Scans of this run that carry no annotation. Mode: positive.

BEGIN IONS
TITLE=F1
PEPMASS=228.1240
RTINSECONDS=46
228.1213 100
163.9398 15
145.9302 9
181.9517 8
186.9572 8
116.0692 7
183.1132 7
182.9476 6
122.0496 6
209.0948 5
159.9657 5
133.9728 4
170.9090 4
107.0684 4
114.9709 4
167.0660 4
185.8417 4
117.9359 4
END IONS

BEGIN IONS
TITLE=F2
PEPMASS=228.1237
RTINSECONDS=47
228.1217 100
183.1131 17
167.0689 8
145.9299 8
163.9395 7
116.0675 7
118.0871 7
184.1180 6
128.9512 5
151.0439 5
186.9585 5
110.0743 5
157.0772 4
163.1422 4
115.0861 4
212.0354 4
96.9649 4
110.0221 4
END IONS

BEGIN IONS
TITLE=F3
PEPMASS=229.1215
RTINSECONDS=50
183.1117 100
118.0859 88
229.1200 48
116.0717 35
163.9420 28
211.1039 26
184.1145 20
204.9664 18
188.1137 16
127.0797 15
118.9442 13
145.9281 13
98.9859 13
122.0365 13
160.0261 13
181.0862 13
119.0929 12
155.1198 12
END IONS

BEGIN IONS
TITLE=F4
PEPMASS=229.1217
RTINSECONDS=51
183.1127 100
229.1214 58
118.0862 33
116.0736 22
163.9391 21
184.1167 17
145.9301 16
169.0828 16
191.1810 15
128.9513 13
209.1647 11
97.0648 10
132.1014 10
212.0933 10
106.0731 10
184.0627 10
192.9471 10
210.1092 10
END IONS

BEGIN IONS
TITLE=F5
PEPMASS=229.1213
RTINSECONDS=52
183.1151 100
118.0857 64
116.0714 34
229.1214 32
186.9553 25
138.0926 20
111.0443 18
175.1132 13
109.1013 12
123.0798 11
127.1201 11
114.9753 10
116.0890 10
149.0603 10
181.9553 10
184.1165 10
209.1533 10
212.1006 10
END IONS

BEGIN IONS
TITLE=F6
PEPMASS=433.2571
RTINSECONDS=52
228.1216 100
205.0981 29
229.1212 18
188.0702 12
147.0731 9
159.0870 8
105.0701 8
229.1667 8
157.9631 7
191.9681 7
284.1028 7
151.9960 7
431.7393 7
121.1006 6
136.0311 6
170.0551 6
203.0285 6
235.0654 6
END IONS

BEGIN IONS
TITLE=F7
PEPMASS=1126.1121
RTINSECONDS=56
205.0967 100
188.0701 85
922.0088 44
206.0989 23
189.0713 22
146.0590 20
190.0814 12
324.1861 9
471.8834 9
923.0183 9
227.9713 9
118.0657 8
159.0867 8
203.0536 8
888.9508 8
115.0561 8
147.0636 8
267.0674 8
END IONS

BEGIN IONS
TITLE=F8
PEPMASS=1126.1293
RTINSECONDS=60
188.0697 100
205.0968 84
922.0012 36
206.0971 22
923.0290 12
677.9843 11
146.0594 10
170.0575 10
189.0815 9
147.0668 8
198.7900 8
328.1468 8
565.9617 8
1117.4996 7
97.1313 7
886.9372 7
228.1156 6
723.1441 6
END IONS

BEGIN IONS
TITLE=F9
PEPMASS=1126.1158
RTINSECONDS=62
205.0964 100
188.0714 66
922.0085 31
146.0609 24
206.1007 17
922.9935 16
159.0901 11
189.0742 11
789.9877 11
923.0233 10
454.9361 9
328.9791 8
923.0356 7
342.9388 6
118.0611 6
919.0536 6
832.9562 6
88.0974 6
END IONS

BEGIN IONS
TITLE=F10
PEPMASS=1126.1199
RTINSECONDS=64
205.0969 100
922.0162 72
188.0706 60
206.1002 26
146.0595 18
922.9976 13
159.0891 11
190.0777 10
789.9895 8
781.0472 8
433.9346 7
678.0353 7
1015.9636 7
242.0815 7
806.9959 7
132.0803 6
147.0575 6
227.0686 6
END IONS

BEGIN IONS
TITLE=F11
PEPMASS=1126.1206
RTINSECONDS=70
205.0977 100
188.0706 83
922.0134 38
146.0584 20
206.0993 19
923.0102 17
189.0736 15
789.9910 15
677.9531 8
486.2784 8
705.5716 7
249.9428 7
337.1026 7
523.0340 7
737.1707 7
118.0642 7
410.1984 7
186.9355 6
END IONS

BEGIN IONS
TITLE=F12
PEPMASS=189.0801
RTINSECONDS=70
146.0604 100
115.0534 39
143.0733 30
118.0650 29
144.0824 21
117.0596 18
147.0635 15
170.0648 15
142.0661 14
141.0593 14
116.0562 10
160.0746 9
119.0685 9
91.0553 8
116.1099 7
165.0394 6
113.0370 6
119.0482 5
END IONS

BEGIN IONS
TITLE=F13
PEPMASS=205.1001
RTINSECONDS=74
188.0710 100
146.0605 23
189.0737 11
118.0651 7
115.0546 6
159.0911 6
144.0804 5
117.0578 5
147.0619 3
143.0718 3
130.0650 3
132.0806 3
170.0602 2
END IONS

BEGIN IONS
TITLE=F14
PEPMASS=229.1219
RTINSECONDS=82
183.1133 100
116.0693 26
229.1213 18
118.0859 15
149.0583 9
145.9307 9
186.9621 8
184.1219 7
155.1165 7
125.0993 7
180.0921 6
204.9684 6
159.0190 6
169.9044 6
109.0648 6
123.0796 6
141.9604 6
163.9413 6
END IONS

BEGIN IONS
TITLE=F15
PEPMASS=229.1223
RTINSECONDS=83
183.1125 100
116.0714 34
118.0856 34
163.9441 15
155.1163 11
184.1168 10
227.0940 10
132.1023 8
178.0727 7
209.1528 7
99.0847 7
205.1268 7
187.0305 6
186.9540 6
117.0693 6
123.1236 6
119.0925 6
165.0545 6
END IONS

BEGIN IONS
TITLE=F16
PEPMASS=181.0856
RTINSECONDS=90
181.0829 100
123.0430 35
139.9637 35
165.0852 30
101.0636 28
97.9702 26
179.0701 26
173.9843 25
111.0776 24
167.0863 24
99.0431 23
99.1381 23
127.9708 22
147.0510 22
171.0908 21
124.0498 20
159.9728 16
141.9559 15
END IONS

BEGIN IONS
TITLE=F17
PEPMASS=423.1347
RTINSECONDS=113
291.0853 100
139.0379 40
223.0941 22
123.0449 14
225.1099 12
226.1102 10
140.0455 9
161.0639 6
285.1255 6
295.1628 6
369.6655 6
151.0390 6
187.0851 6
290.0716 6
401.1807 6
132.1016 5
165.0524 5
219.0991 5
END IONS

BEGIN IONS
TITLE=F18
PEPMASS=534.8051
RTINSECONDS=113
534.7994 100
337.1034 16
155.0851 16
283.1712 15
527.3022 14
457.1314 13
528.4819 13
249.0573 10
313.0789 10
147.0767 9
156.0855 9
338.1548 9
498.7650 9
519.2944 9
321.0867 9
212.1367 9
360.1370 9
405.1927 9
END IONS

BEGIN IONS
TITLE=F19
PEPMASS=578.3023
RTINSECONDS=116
578.2968 100
291.0842 15
365.1357 12
127.0850 12
427.1045 12
478.9281 11
486.2815 11
155.0795 11
519.2778 11
247.0615 11
289.0678 11
575.4943 11
139.0403 10
290.0710 10
252.1069 10
307.0923 9
221.1037 8
461.2384 8
END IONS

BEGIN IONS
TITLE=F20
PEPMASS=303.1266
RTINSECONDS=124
137.0602 100
138.0645 34
122.0380 18
285.1053 15
284.1742 13
136.0982 11
105.0679 10
119.0482 10
247.1407 10
169.0659 10
241.0821 10
149.0663 9
143.1120 9
180.0762 9
207.0994 9
261.0456 9
116.0671 8
168.0567 8
END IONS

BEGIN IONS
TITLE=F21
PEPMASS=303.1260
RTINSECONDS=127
137.0599 100
153.0722 13
122.0369 12
138.0620 11
273.1140 11
149.0615 9
120.0809 9
241.0992 8
94.0429 8
181.0701 8
201.1150 6
142.0343 6
127.0864 6
258.0861 6
174.0658 6
156.0746 5
134.0419 5
223.0870 5
END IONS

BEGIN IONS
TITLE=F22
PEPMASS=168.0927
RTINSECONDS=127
149.1169 100
168.0909 78
117.0894 15
150.1217 14
121.0501 14
131.1094 13
159.0668 9
126.9497 9
112.0490 8
125.9861 8
111.0463 8
146.0404 7
109.0633 7
111.0062 7
141.0532 7
152.0719 7
166.1242 7
96.0333 6
END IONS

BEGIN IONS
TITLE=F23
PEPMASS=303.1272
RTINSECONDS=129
137.0592 100
122.0349 16
138.0615 14
94.0418 7
169.0677 6
197.0641 6
181.0638 5
153.0682 5
210.0654 5
273.1076 4
141.0707 4
129.1070 4
187.1231 4
123.0389 4
274.1123 4
130.0507 3
139.0658 3
281.0911 3
END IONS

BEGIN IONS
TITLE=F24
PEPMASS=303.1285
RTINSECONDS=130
137.0597 100
122.0353 24
138.0649 12
121.0632 8
94.0389 7
169.0678 6
153.0696 6
197.0531 6
253.0840 6
177.1297 5
132.0696 5
171.1073 5
241.0867 5
98.1174 4
139.0668 4
165.0522 4
287.1432 4
91.0553 4
END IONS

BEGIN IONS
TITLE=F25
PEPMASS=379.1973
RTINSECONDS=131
379.1917 100
205.0709 11
194.0976 9
365.1117 8
136.0588 8
251.0548 8
110.0704 7
239.1582 7
374.7015 7
244.1402 7
294.1696 7
326.0865 7
354.1818 7
373.7054 7
231.1132 7
233.0797 7
315.6698 7
360.1898 7
END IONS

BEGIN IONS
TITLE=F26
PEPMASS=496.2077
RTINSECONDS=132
185.0813 100
153.0539 18
154.0627 16
347.1367 14
251.0933 13
209.0829 11
126.0576 10
211.0898 10
493.1643 10
317.1216 10
221.0754 10
299.1109 10
125.0604 9
186.0870 9
122.0826 9
170.0562 8
182.0587 8
185.1649 8
END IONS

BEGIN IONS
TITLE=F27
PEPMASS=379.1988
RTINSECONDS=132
379.1934 100
182.0883 13
147.0416 11
201.1235 11
359.2172 10
229.1499 9
320.0652 9
169.1954 9
210.1175 9
233.0839 9
203.1389 8
247.0191 8
286.1337 8
199.0677 8
226.0169 8
319.1802 8
175.1247 7
185.0783 7
END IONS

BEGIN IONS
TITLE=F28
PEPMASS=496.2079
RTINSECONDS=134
185.0809 100
227.0919 49
186.0833 37
153.0571 28
209.0787 25
281.0981 25
133.0511 23
154.0623 19
317.1219 17
251.0932 16
263.0914 14
282.0999 13
167.0685 12
311.1094 12
297.1198 11
299.1115 11
347.1393 11
163.0583 11
END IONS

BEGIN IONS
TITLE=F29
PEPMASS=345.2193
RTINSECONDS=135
185.0803 100
214.1198 35
153.0535 33
246.1443 28
125.0588 25
186.0840 22
197.0894 17
345.2159 16
229.1192 13
163.0778 13
139.0411 12
105.0320 11
127.0349 10
196.0054 9
187.1059 9
311.1190 8
154.0609 8
170.0627 8
END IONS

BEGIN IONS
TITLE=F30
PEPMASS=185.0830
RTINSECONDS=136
153.0550 100
185.0803 75
154.0610 36
123.0807 31
169.0869 21
170.0570 19
125.0607 18
151.0741 12
126.0627 9
139.0362 8
111.0430 7
95.0120 6
138.0287 6
162.1102 6
183.0686 6
155.0596 6
169.0516 6
183.1034 5
END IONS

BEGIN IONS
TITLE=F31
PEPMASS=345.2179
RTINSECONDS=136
185.0804 100
214.1177 41
125.0590 25
246.1460 23
153.0546 20
186.0845 18
196.0056 16
154.0631 15
197.0903 13
139.0385 11
127.0392 11
282.1852 10
327.1966 10
163.0762 10
105.0342 9
123.0422 8
111.0442 8
311.1288 8
END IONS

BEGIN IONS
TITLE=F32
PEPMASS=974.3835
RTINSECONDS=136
501.1591 100
185.0814 37
496.2036 25
209.0817 18
497.2047 17
502.1586 17
317.1245 16
972.8407 13
498.1506 13
251.0898 12
479.1832 12
317.0913 9
177.0926 9
219.1020 9
675.2898 9
314.1139 8
466.1486 8
871.3923 8
END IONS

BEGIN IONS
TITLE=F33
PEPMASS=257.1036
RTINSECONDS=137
257.1000 100
137.0602 17
165.0897 13
156.1391 10
133.0625 10
237.1067 8
117.0964 8
223.0870 8
109.1028 8
193.1400 7
211.1331 6
221.1167 6
175.0707 6
239.0568 6
96.0898 6
120.0787 6
129.1013 6
149.0542 6
END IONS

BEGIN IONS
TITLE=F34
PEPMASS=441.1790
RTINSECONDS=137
441.1736 100
120.0803 15
395.0045 13
341.6700 12
291.0782 10
439.2692 10
138.0652 10
209.0381 10
274.0724 10
236.1027 9
133.0824 8
211.0349 8
283.0546 8
87.8774 8
107.0479 8
122.0694 8
228.0466 8
364.1626 8
END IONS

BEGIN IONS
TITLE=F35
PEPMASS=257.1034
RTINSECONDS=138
257.1006 100
165.0909 10
117.0882 9
133.0648 9
138.0652 9
109.1014 8
219.2110 8
163.1497 7
161.1346 6
183.0848 6
120.0796 6
133.0149 6
137.0584 6
167.1476 6
91.0535 5
125.1195 5
135.1189 5
171.0337 5
END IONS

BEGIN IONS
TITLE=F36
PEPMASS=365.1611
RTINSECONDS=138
363.1623 100
123.1238 58
231.1283 58
133.0299 56
134.0464 56
286.1608 56
96.0547 53
143.1119 51
173.0704 51
239.2443 51
314.8614 51
133.0860 49
191.1616 49
251.1103 49
355.2038 49
363.2601 49
166.1190 47
250.0780 47
END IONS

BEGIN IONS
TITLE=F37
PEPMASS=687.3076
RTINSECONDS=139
687.2983 100
136.0762 59
277.1545 18
411.1464 15
555.2389 11
412.1496 11
409.1844 9
674.3396 9
191.0654 8
551.7632 8
131.0502 8
278.1656 8
626.3192 8
670.2884 8
671.2892 8
683.9142 8
237.1485 7
440.2170 7
END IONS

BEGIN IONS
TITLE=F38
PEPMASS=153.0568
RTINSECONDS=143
125.0592 100
153.0549 68
93.0334 29
137.0593 21
126.0644 19
110.0373 15
95.0475 15
135.0842 13
105.0720 11
151.0463 11
131.0343 10
123.0444 9
107.0523 9
135.0449 9
111.0811 9
128.0227 9
106.0034 8
117.9380 7
END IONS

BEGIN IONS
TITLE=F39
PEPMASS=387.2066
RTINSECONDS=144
207.1373 100
208.1422 23
95.0871 22
149.0960 21
163.1130 14
165.1292 14
189.1263 14
113.0605 11
161.1334 11
187.1114 11
119.0862 11
129.1000 10
179.1471 10
190.1294 10
385.1783 10
93.0697 10
123.1150 10
121.0632 10
END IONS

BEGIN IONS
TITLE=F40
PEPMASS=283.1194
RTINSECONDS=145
283.1152 100
281.1354 42
201.1825 14
153.0551 12
211.1015 10
196.0711 10
230.1590 8
182.0961 8
219.1373 7
224.1066 7
208.1364 6
119.0894 6
120.0895 6
131.1094 6
219.0931 6
219.1932 6
139.0691 6
181.1583 6
END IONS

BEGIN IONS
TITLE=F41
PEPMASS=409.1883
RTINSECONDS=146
409.1827 100
251.0993 10
250.0706 7
407.1907 6
268.0768 5
120.0786 4
265.1151 4
132.1061 4
279.0914 3
130.0507 3
394.2302 3
225.1103 3
244.0810 3
407.3765 3
157.1269 3
182.0854 3
223.0988 3
326.1868 3
END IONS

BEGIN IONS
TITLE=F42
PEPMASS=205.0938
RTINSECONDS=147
205.0910 100
187.0906 6
187.1314 5
159.1007 5
186.0628 4
161.0693 4
123.0808 4
176.0360 4
185.0810 4
149.0954 4
107.0520 4
159.1195 4
188.0763 4
171.1001 3
161.1346 3
169.1201 3
112.9927 3
124.0832 3
END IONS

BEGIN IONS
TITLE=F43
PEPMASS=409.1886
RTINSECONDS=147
409.1833 100
407.1888 17
120.0825 8
215.1385 8
346.0203 6
124.1142 6
220.0566 6
239.0999 5
195.0738 5
110.0784 5
250.0719 5
98.9760 5
136.0774 5
276.1434 5
389.1076 5
394.2147 5
407.2631 5
140.9937 5
END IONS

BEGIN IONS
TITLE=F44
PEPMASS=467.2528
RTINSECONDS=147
287.1493 100
231.1495 58
235.1034 58
148.0511 53
345.1739 53
447.1716 53
158.0904 51
167.0711 51
430.2118 51
199.0536 49
208.0878 49
219.0815 49
366.2181 49
464.4720 49
139.9851 47
116.0671 44
131.0731 44
288.0605 44
END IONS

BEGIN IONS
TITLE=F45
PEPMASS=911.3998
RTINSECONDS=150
467.1894 100
265.1396 31
468.1937 22
247.1292 15
469.2405 14
837.2485 11
560.2722 10
688.8575 10
807.8162 10
686.3218 10
761.0641 10
761.3877 10
316.6703 9
445.2012 9
449.2044 9
465.7025 9
695.3169 9
129.0664 9
END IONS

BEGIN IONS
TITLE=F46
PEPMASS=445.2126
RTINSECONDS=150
265.1439 100
247.1325 26
266.1455 15
217.1204 14
193.0860 8
147.0781 8
187.1138 7
211.1136 7
111.0468 7
219.1403 5
159.1127 5
229.1508 5
185.1296 5
135.0797 5
159.0793 5
339.1171 4
121.0638 4
157.0622 4
END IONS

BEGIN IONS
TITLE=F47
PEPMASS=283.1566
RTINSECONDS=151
283.1526 100
281.1363 42
265.1393 30
143.0906 10
120.0787 8
260.0613 8
267.1521 8
133.0998 8
145.0642 7
176.1257 7
201.9928 7
215.0598 7
252.0848 7
99.0452 7
107.0725 7
136.0820 7
141.0031 7
142.0935 7
END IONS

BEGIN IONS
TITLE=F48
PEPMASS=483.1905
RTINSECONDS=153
483.1834 100
481.2336 11
315.1221 8
250.0794 8
137.0601 8
297.1147 8
223.0918 7
267.1578 7
222.0644 6
312.0945 6
120.0823 6
295.1565 6
396.8279 6
334.1232 5
170.9843 5
107.0149 5
251.0882 5
254.1311 5
END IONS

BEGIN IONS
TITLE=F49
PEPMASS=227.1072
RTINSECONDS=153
227.1040 100
225.1091 8
161.0639 5
189.0420 5
145.0167 4
121.1027 4
186.9594 4
163.0274 4
193.1182 4
207.0556 4
169.0840 4
149.1318 3
211.1241 3
100.9918 3
205.0417 3
127.0393 3
175.0823 3
209.1903 3
END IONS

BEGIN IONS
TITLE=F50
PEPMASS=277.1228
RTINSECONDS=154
120.0814 100
166.0868 39
231.1127 22
103.0543 12
233.1649 8
132.1010 8
91.0539 7
186.0925 7
232.1208 6
167.0890 5
121.0856 4
145.0760 4
223.1279 4
238.0771 4
185.0862 4
109.1001 4
215.0596 4
255.1591 3
END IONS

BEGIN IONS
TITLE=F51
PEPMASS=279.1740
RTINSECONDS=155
120.0807 100
279.1723 25
166.0877 18
103.0535 14
132.1005 10
233.1673 9
181.1290 8
167.0858 7
121.0830 6
122.0891 5
231.1101 5
96.0566 4
179.0660 4
265.9965 4
261.1599 4
275.0521 4
102.0454 4
107.0828 4
END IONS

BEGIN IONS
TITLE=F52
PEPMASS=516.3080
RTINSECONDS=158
499.2737 100
500.2778 38
305.1573 13
155.0751 11
349.1817 10
330.1629 9
261.1274 9
387.2348 9
462.2632 9
113.0602 8
129.0527 8
217.1152 8
510.4789 8
141.1140 8
178.1152 8
95.0867 8
139.0527 8
178.1497 8
END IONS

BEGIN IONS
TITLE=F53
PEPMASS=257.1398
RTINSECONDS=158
130.0491 100
125.0956 62
163.1472 51
133.0883 47
109.0690 45
110.1055 45
149.0906 45
174.9850 44
203.1416 44
220.2099 44
237.1516 44
182.1230 42
166.0601 40
201.1037 40
211.1417 40
140.9558 38
179.1810 38
198.0730 38
END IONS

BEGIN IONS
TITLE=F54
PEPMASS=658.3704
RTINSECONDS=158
658.3613 100
279.1336 28
386.7265 21
330.1895 9
373.2305 8
181.0465 7
387.2256 7
338.2020 7
324.2048 7
330.6827 7
544.2730 7
314.1456 6
372.7244 6
280.1385 6
341.2229 6
368.1989 6
484.3076 5
650.2522 5
END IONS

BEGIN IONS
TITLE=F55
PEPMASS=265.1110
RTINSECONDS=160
249.1115 100
205.0880 56
207.0969 52
173.0592 44
190.0680 36
249.1475 28
161.0572 27
250.1196 27
115.0541 24
189.0992 24
102.0482 22
145.0681 22
160.0513 21
156.0547 21
192.0699 21
117.0696 20
124.9929 18
147.0412 18
END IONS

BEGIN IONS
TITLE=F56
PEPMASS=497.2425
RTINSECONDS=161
497.2360 100
495.2452 22
297.1509 13
136.0750 9
280.1422 8
279.1404 7
181.0525 7
121.0304 7
339.1372 7
298.1568 6
316.1645 6
211.0685 5
315.1599 5
343.0053 5
438.2329 5
374.2129 5
442.2409 4
125.0617 4
END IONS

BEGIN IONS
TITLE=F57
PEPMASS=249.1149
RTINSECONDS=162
249.1120 100
115.0548 15
159.0805 15
231.1015 11
128.0605 11
187.0783 11
189.0916 10
188.0794 10
205.0851 8
127.0549 8
161.0960 7
219.1086 7
131.0834 7
129.0677 7
157.0661 7
116.0619 6
215.1240 6
204.0757 6
END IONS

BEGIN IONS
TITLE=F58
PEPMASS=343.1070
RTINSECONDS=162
181.0496 100
163.0742 34
105.0322 27
325.0901 25
182.0519 18
199.0600 16
164.0829 14
233.1151 11
341.1985 11
211.1433 11
304.1551 9
107.0869 9
251.0692 9
254.1279 9
98.9779 8
111.0818 8
118.0815 8
133.0882 8
END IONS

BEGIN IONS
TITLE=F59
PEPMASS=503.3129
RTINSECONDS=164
133.0861 100
177.1124 65
221.1376 40
265.1663 18
327.2009 14
134.0894 11
219.1257 10
459.2789 10
371.2221 10
353.2157 9
309.1938 7
415.2580 7
89.0591 7
397.2385 7
485.2916 6
178.1159 6
175.0916 6
354.2209 6
END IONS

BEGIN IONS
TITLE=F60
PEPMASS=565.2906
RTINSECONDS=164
565.2848 100
563.1699 17
387.1524 16
323.1916 12
557.0758 11
311.1571 11
563.2135 11
321.0791 10
321.1384 10
342.1879 10
139.0877 9
276.0933 9
404.1588 9
405.7486 9
324.1466 9
339.1898 9
559.9654 9
124.1117 9
END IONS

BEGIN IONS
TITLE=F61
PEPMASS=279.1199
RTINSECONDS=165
279.1163 100
243.1602 16
205.0160 13
217.0700 11
249.0437 10
264.1059 8
145.0999 8
182.0691 8
245.1299 7
154.0616 7
147.0369 7
205.0785 7
206.0077 7
217.1989 7
222.0723 7
257.0966 7
140.9816 7
103.0782 6
END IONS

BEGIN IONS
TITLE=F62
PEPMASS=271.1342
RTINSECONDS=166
271.1308 100
141.0891 7
249.1188 6
189.0423 6
233.0740 5
269.1361 5
207.0545 4
251.0788 3
188.1043 2
228.1065 2
252.1005 2
129.0563 2
205.0872 2
109.1043 2
133.0840 2
145.0182 2
197.0474 2
211.2052 2
END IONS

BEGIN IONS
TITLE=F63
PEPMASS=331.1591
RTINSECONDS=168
287.1278 100
151.0750 62
313.1435 62
255.1006 50
285.1129 46
137.0592 43
189.0913 31
210.0667 23
288.1339 22
281.1173 21
149.0606 21
227.1054 19
253.1195 18
237.0944 17
152.0628 16
191.0906 16
207.0980 16
165.0694 16
END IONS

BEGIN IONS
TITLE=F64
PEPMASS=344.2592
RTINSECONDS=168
181.0502 100
213.1595 20
182.0530 15
325.0923 14
185.1662 14
155.0710 12
163.0739 10
199.0623 9
140.0460 7
97.0275 6
326.0916 6
105.0320 5
200.0651 5
125.0594 4
141.0479 4
125.0266 4
283.0789 4
246.1229 4
END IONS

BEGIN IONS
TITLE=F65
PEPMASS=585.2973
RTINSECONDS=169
131.0798 100
361.1675 97
578.7847 90
181.0477 86
283.0745 86
327.1286 86
537.2886 86
175.0928 83
451.7359 83
163.0329 79
283.0310 79
177.1031 76
197.9610 76
240.0783 76
243.1221 76
339.1901 76
397.0141 76
484.2768 76
END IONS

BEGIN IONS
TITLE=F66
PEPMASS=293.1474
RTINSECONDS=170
293.1435 100
233.0709 9
277.0974 6
189.0437 6
285.1609 5
207.0553 4
251.0810 3
210.1158 3
163.0275 2
259.0823 2
152.0620 2
227.1000 2
254.1450 2
271.1263 2
145.0192 2
190.0471 2
177.1135 1
274.1657 1
END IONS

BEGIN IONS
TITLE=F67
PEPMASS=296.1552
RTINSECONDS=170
296.1523 100
294.1459 21
257.2504 13
233.0703 8
239.2366 8
234.0709 7
263.1054 7
166.0901 6
285.1591 6
199.0871 5
279.1365 5
293.1449 5
193.0674 4
264.0479 4
139.0516 4
247.1125 4
144.0840 4
120.0232 3
END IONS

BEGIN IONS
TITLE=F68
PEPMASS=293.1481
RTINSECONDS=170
293.1443 100
285.1606 11
233.0692 7
251.0793 4
277.0999 4
274.1703 4
189.0440 3
188.1054 3
207.0559 3
163.0278 3
183.0790 2
196.0874 2
249.1216 2
205.0918 2
133.0869 2
152.0597 2
144.0777 2
161.0664 2
END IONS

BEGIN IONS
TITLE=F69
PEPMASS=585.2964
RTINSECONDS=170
585.2892 100
293.1423 14
255.9663 2
323.1458 2
542.1106 2
167.1172 2
251.0867 2
283.1548 2
527.1797 2
249.1117 1
294.1443 1
177.0635 1
474.0238 1
321.1328 1
404.2046 1
557.4893 1
139.9403 1
157.0720 1
END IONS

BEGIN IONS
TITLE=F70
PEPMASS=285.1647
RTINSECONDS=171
188.1017 100
133.0857 98
166.0906 70
177.1123 68
232.1308 65
274.1711 43
210.1175 42
131.0650 31
221.1408 31
199.0956 30
199.1292 30
254.1451 28
263.1054 28
111.0818 27
121.0304 27
155.0999 27
123.0622 26
225.1093 26
END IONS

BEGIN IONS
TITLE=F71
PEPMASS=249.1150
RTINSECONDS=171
249.1115 100
128.0633 23
187.0750 21
141.0709 20
204.0748 17
159.0808 16
116.0615 15
189.0908 15
115.0540 14
233.0820 12
155.0527 11
231.1022 8
96.9961 7
161.0960 7
161.0609 7
174.0657 7
160.0260 6
190.0938 6
END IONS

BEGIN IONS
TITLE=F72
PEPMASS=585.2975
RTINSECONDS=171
583.2974 100
267.1542 45
337.0974 43
568.9118 43
263.1408 39
130.1096 36
143.0739 35
223.0838 35
323.1542 33
476.1731 33
263.1118 32
340.1317 32
441.3129 32
143.1137 31
211.0607 31
418.1934 31
525.2990 31
232.0630 29
END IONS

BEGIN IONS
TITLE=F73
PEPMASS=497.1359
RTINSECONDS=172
181.0498 100
343.1019 27
325.0929 26
199.0604 16
182.0535 10
153.0554 9
183.0555 5
495.2390 5
337.1071 5
344.1062 5
147.0752 5
167.0693 5
171.0632 4
200.0568 4
140.0436 4
155.0714 4
494.7986 4
326.0958 3
END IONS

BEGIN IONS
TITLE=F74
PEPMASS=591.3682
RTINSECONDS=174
591.3593 100
133.0861 70
177.1123 56
221.1389 28
265.1643 16
309.1915 11
353.2177 10
547.3312 8
397.2433 8
175.0962 6
371.2278 5
283.1756 4
134.0894 4
503.3045 4
441.2706 4
131.0698 3
219.1223 3
459.2798 3
END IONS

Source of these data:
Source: Homo sapiens
Instrument: maXis
Material: skin swab
Title: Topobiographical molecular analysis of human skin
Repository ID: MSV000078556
